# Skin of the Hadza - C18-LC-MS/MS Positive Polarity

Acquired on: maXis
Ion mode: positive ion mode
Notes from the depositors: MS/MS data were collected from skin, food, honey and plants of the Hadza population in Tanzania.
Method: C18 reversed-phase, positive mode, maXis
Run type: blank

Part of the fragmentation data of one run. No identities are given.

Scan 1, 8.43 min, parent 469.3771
112.0476:16 163.1005:18 173.1273:15 184.8858:13 191.0020:19 224.0774:13 225.1203:16 230.0964:16 239.1191:15 252.0891:14 288.1763:16 325.1420:14 329.2381:12 348.1531:19 365.2025:14 380.2133:14 380.3762:14 401.3482:15 404.2171:14 405.8737:17 427.2822:18 429.2851:15 451.4499:14 466.3819:15 466.4420:25 466.4720:12 466.5407:19 469.3794:100

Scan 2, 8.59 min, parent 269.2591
83.0843:14 98.9870:14 110.9265:2 111.1235:18 121.9662:21 142.0540:2 163.9649:2 167.0547:20 184.8885:14 186.1097:12 200.1095:14 216.8158:2 226.2582:18 228.0411:7 229.7406:3 246.0054:20 246.0272:9 252.1869:10 252.2406:21 255.1095:16 269.2591:100

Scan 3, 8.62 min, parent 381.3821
82.9430:34 90.9764:34 97.0991:29 111.1193:36 113.0939:24 114.0898:32 135.0016:29 183.1704:23 184.1053:34 213.0123:28 236.2359:28 239.2543:36 264.2659:26 265.1814:32 281.8734:33 283.2738:29 287.1148:28 291.3447:26 302.8033:28 320.3380:34 336.3285:28 337.3064:29 338.3412:70 348.2828:27 364.1432:25 364.3215:30 367.3294:27 381.3825:100

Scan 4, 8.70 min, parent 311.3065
75.0550:56 81.0759:22 140.1411:33 149.0262:31 150.0984:16 156.1429:26 172.0929:28 175.0291:31 201.8571:33 206.8678:28 214.1978:21 226.0041:44 229.1864:22 239.1467:24 241.9992:39 252.8789:35 253.1224:40 254.0944:15 266.2541:17 267.1340:35 268.1000:30 268.2986:35 269.2047:29 283.0329:39 302.0841:27 309.2025:15 309.2885:33 311.3069:100

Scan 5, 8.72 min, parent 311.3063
124.0855:26 137.0655:24 155.0567:20 174.9528:22 177.1106:17 199.8734:15 213.1400:18 216.9535:17 225.0815:2 237.1096:20 241.9188:22 243.9392:20 265.2202:14 268.1586:25 271.1655:17 271.2638:19 281.2596:2 295.0384:21 309.2865:20 311.3083:100

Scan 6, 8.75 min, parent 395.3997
134.9994:30 137.1307:30 184.8885:34 193.1015:28 202.0210:39 202.8612:28 216.9125:43 266.2898:29 294.2876:53 309.0802:29 338.0079:34 339.1493:32 350.1666:34 350.3378:47 350.3726:54 351.3433:37 352.3166:29 352.3683:32 367.2152:30 373.2173:37 376.3233:34 377.2727:39 378.3372:30 379.3067:30 393.2364:34 393.2990:51 393.3891:47 395.3986:100

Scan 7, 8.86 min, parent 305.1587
80.9666:23 90.9782:25 127.0395:21 148.9338:15 159.0756:17 162.9176:13 183.1165:16 185.0938:11 190.9001:14 205.1327:13 218.9727:15 219.1669:14 235.2455:13 242.1969:14 246.1362:14 249.1271:21 251.8584:4 264.1720:12 265.1423:13 270.9132:8 287.2156:13 289.2037:17 289.2713:13 305.1607:100

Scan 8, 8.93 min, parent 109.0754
106.5192:18 109.0779:100

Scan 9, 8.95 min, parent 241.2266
87.0430:24 89.0616:14 111.1234:19 114.9791:21 148.1003:12 169.0004:17 172.0953:17 183.0519:20 186.1096:7 188.9192:33 198.2239:20 201.9162:16 205.0444:22 213.1601:13 241.2279:100

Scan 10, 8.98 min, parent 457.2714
147.0545:37 152.0361:33 161.0224:38 163.0013:62 175.0210:63 270.1317:38 275.1775:44 281.1360:47 283.2635:50 287.1280:32 307.1256:34 339.0281:32 371.1533:32 373.3091:32 384.3450:38 387.9080:34 388.8562:41 388.9625:36 390.7835:35 390.9329:38 396.8873:37 401.2920:32 414.2634:36 415.1015:32 418.1532:36 455.1942:36 455.3389:57 457.2705:100

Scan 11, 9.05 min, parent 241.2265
111.1192:23 172.1188:18 179.9395:2 183.2187:6 197.9888:15 198.2250:23 210.9511:21 212.0295:7 212.1077:6 241.2267:100

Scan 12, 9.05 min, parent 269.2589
111.1171:16 128.9966:1 133.0887:11 139.1518:10 142.8916:1 172.0979:15 186.1123:15 187.1172:14 187.9476:1 223.1763:15 230.0358:17 256.1615:13 264.0460:1 269.2609:100

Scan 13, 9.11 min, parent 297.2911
90.9735:29 97.0011:16 110.0717:13 139.9575:2 159.0856:16 167.0752:14 171.1551:20 198.0028:13 202.9035:12 225.1648:11 227.0602:11 227.2100:15 227.9149:1 227.9449:15 238.1667:9 252.8779:6 253.2202:12 254.2888:17 297.2916:100

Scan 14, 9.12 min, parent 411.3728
107.9626:38 109.1018:56 183.1514:40 198.1875:47 212.0411:38 215.1473:58 219.1758:41 227.0872:44 238.2281:45 243.9390:48 255.2554:38 270.0794:42 294.2907:44 298.3016:39 303.2993:52 304.7991:40 325.6617:43 330.3752:45 338.3436:93 344.9070:44 366.0195:53 368.7977:45 372.1614:38 376.3241:80 377.3303:100 409.1684:52 409.4110:96 411.3674:84

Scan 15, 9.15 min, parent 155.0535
113.1022:19 155.0544:100

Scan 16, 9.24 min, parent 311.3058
83.0117:14 107.9667:10 143.9966:8 155.1853:11 162.9963:14 175.0342:12 181.2006:9 198.8655:9 211.1822:10 215.1532:14 224.0385:5 226.9494:5 228.1130:8 235.2029:10 239.2019:12 242.8441:9 243.9515:12 244.8528:9 252.1299:7 253.1507:11 255.1094:7 267.1338:10 268.3049:10 294.2362:15 294.2805:9 308.0986:3 309.2898:10 311.3062:100

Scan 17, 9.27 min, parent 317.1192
97.0990:18 107.9646:9 148.9314:17 164.0794:19 184.8938:26 234.9956:24 245.1702:10 251.0262:17 256.1138:18 277.1335:12 315.1883:17 315.2271:4 317.1222:100

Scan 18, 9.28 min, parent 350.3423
90.9744:5 109.1003:6 123.1151:11 128.9560:6 129.1028:6 133.1002:5 142.1322:5 154.1616:8 156.1354:5 161.1371:6 173.1533:5 175.0289:5 188.0131:5 197.1700:5 212.2004:5 213.0789:5 219.9241:6 224.0704:6 224.2410:5 226.9460:6 234.2191:7 253.2456:6 293.0608:7 303.2219:6 321.3236:5 322.3094:5 333.3169:6 350.3435:100

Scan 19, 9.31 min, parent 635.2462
133.9801:25 158.9668:61 166.0847:27 188.0703:28 216.0202:43 226.9501:82 230.0268:27 231.9698:28 243.9328:27 260.0167:25 280.9361:25 284.8116:25 294.8846:29 304.8998:29 313.3027:27 362.8315:29 362.9268:32 371.1496:29 430.9069:25 473.2809:35 509.2913:27 521.2507:41 549.2327:27 551.2194:31 564.2014:26 592.2676:62 633.4252:36 635.2393:100

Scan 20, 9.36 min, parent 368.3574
82.9484:60 126.0912:43 151.1109:35 158.9603:36 165.1764:36 185.8873:43 189.1653:35 209.2336:40 213.2240:44 216.9212:35 225.8755:33 225.9024:41 234.0761:46 234.9316:43 243.9390:36 250.2205:35 252.8661:40 254.8713:33 255.2428:33 280.3033:40 297.2930:41 309.1499:33 323.3073:37 344.1690:35 350.3464:57 366.3117:39 366.3571:72 368.3618:100

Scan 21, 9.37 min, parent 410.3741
135.0016:18 135.1148:27 143.1104:21 162.1370:26 177.1554:17 204.0294:20 206.1563:29 226.9494:20 267.2509:32 309.3219:19 321.3149:18 331.3155:18 338.3371:26 342.3089:19 347.2260:22 350.3417:18 358.3013:21 365.3581:31 366.3759:21 368.3737:18 371.1513:20 376.3224:32 377.3175:24 392.3220:24 403.7213:26 408.2722:18 408.3399:33 410.3730:100

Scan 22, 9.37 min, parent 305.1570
107.9679:7 136.0756:14 158.9628:8 162.1243:8 191.0623:4 193.1262:1 206.9021:8 238.9130:6 244.1347:11 247.1417:7 253.8217:2 260.7610:9 264.2658:8 277.1070:12 288.8354:6 289.2241:5 303.1631:2 305.1564:100

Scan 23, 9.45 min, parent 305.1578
90.9764:14 125.1352:13 132.9787:7 162.0712:9 163.1131:6 164.0514:12 173.0775:11 175.0816:10 175.9534:12 179.1058:7 191.8876:2 220.0863:10 245.9741:8 248.1648:8 249.1743:9 250.1387:11 250.8593:10 260.1065:6 264.1883:8 269.8607:9 289.1565:11 299.8868:1 303.1423:15 305.1582:100

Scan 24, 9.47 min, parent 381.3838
101.0589:23 127.0934:36 129.1006:24 155.0492:22 158.9628:39 184.1430:49 197.1812:26 208.1967:17 224.0743:36 243.9515:28 254.0721:22 255.1602:34 294.3147:30 313.9788:22 317.0831:24 320.3379:26 323.1873:30 335.3119:26 337.3172:36 337.3574:31 338.3460:98 339.2992:28 339.3285:38 355.1808:22 363.3203:30 379.2445:30 379.3611:32 381.3860:100

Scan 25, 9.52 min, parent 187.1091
98.0968:57 101.9644:22 119.9725:52 126.9724:31 141.1012:90 141.9000:10 145.9549:41 147.9335:32 163.9635:42 163.9878:61 165.9618:39 166.1386:14 181.9722:40 187.1097:100

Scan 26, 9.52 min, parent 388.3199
80.9470:66 125.1330:54 158.9653:54 161.0956:35 181.0267:49 184.8896:100 218.9170:41 221.0785:49 252.8756:90 258.8959:72 260.9441:44 276.9548:45 282.0436:38 303.0177:49 306.2832:52 316.0007:68 329.1802:56 330.2091:59 342.1581:54 342.3089:69 345.1989:58 349.2779:72 357.2484:45 368.3474:69 371.1880:62 372.2230:56 386.2380:39 386.3708:72

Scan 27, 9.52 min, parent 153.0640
95.0625:60 111.0187:38 111.0920:65 112.0728:39 124.0855:56 136.0803:34 143.9751:100 153.0616:53

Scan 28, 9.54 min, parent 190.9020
107.9626:84 131.1007:73 132.9833:48 148.0907:28 149.1135:76 150.0789:42 150.1057:100 173.1037:24 174.0949:70 175.0448:69 175.0869:46

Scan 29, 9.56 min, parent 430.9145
90.9764:19 130.0625:25 153.9667:19 155.0467:14 158.9632:33 160.9720:23 226.8776:25 226.9492:100 241.2203:18 278.0378:23 288.2680:14 294.9380:19 294.9836:25 295.0929:16 318.8699:19 319.3068:22 362.9280:17 364.3708:22 371.1689:29 376.2151:18 382.9784:20 386.3396:20 386.9651:18 390.1473:15 407.2043:23 428.3503:18 429.2766:21 429.3260:22

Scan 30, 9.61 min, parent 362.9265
90.9764:44 111.0773:18 111.1109:28 127.0844:24 132.0883:46 150.1228:22 158.9637:100 160.0954:23 160.9645:25 172.9807:20 191.1008:39 197.0696:24 197.1143:23 218.9229:32 219.1730:22 221.1998:26 226.9510:89 234.0853:30 251.0610:36 266.1567:27 280.1603:35 304.2962:27 318.2454:20 322.3551:31 348.2494:33 361.1482:43 361.1968:45 361.2617:32

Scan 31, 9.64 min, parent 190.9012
108.9710:5 117.0027:26 119.0504:36 130.0851:43 130.9983:54 133.9848:100 134.0654:21 135.1056:17 136.0756:38 142.9250:5 150.1008:64 151.1085:48 172.0954:40

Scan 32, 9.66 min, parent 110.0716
94.0610:22 110.0716:100

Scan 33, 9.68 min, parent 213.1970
82.9430:37 113.1235:5 140.0399:63 153.1685:58 168.0790:57 169.1375:27 172.0772:52 174.1017:74 195.0918:55 195.1208:43 197.1031:52 198.1121:51 213.1956:100

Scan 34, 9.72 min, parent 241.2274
97.0991:14 178.0856:18 181.1926:20 184.8831:14 195.1208:17 198.2240:32 212.1281:19 215.8801:2 226.1147:17 232.2880:2 239.2789:10 241.2264:100

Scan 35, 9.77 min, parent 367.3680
101.0669:15 125.1308:12 164.9261:19 178.1254:13 179.1830:17 187.1500:13 195.1208:13 239.2051:14 257.2320:15 258.8992:19 259.2160:16 280.9896:17 284.1478:13 309.1711:13 313.2114:12 322.3481:12 324.3267:25 325.2889:16 325.3606:15 327.2425:12 333.3199:16 351.3171:16 365.1384:12 365.1949:14 365.3013:16 365.3555:25 365.7764:15 367.3669:100

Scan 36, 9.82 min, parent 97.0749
96.8876:16 97.0768:100 97.3363:14

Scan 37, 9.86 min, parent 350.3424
83.0843:3 90.9745:4 97.1024:5 98.1048:3 111.1185:5 122.1024:3 135.1195:3 140.1082:3 140.1435:3 142.1252:3 151.1501:2 155.1062:3 161.1310:3 184.8974:2 189.9702:3 213.1400:3 216.9199:6 218.9259:2 224.0763:4 290.0431:3 291.8064:3 303.3052:4 304.2651:6 321.3137:4 322.3145:3 333.3182:4 338.1029:2 350.3425:100

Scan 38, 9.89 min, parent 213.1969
111.1444:2 129.1006:10 148.9776:11 153.9175:2 162.1067:18 172.0042:12 172.0877:11 180.0811:14 195.1291:17 213.1977:100

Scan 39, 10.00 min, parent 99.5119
78.9988:27 79.0163:39 79.9953:14 82.0130:11 83.9965:14 87.0043:41 88.0031:81 88.0221:53 89.0003:31 96.0076:22 97.0095:100 97.0275:43 98.0059:44
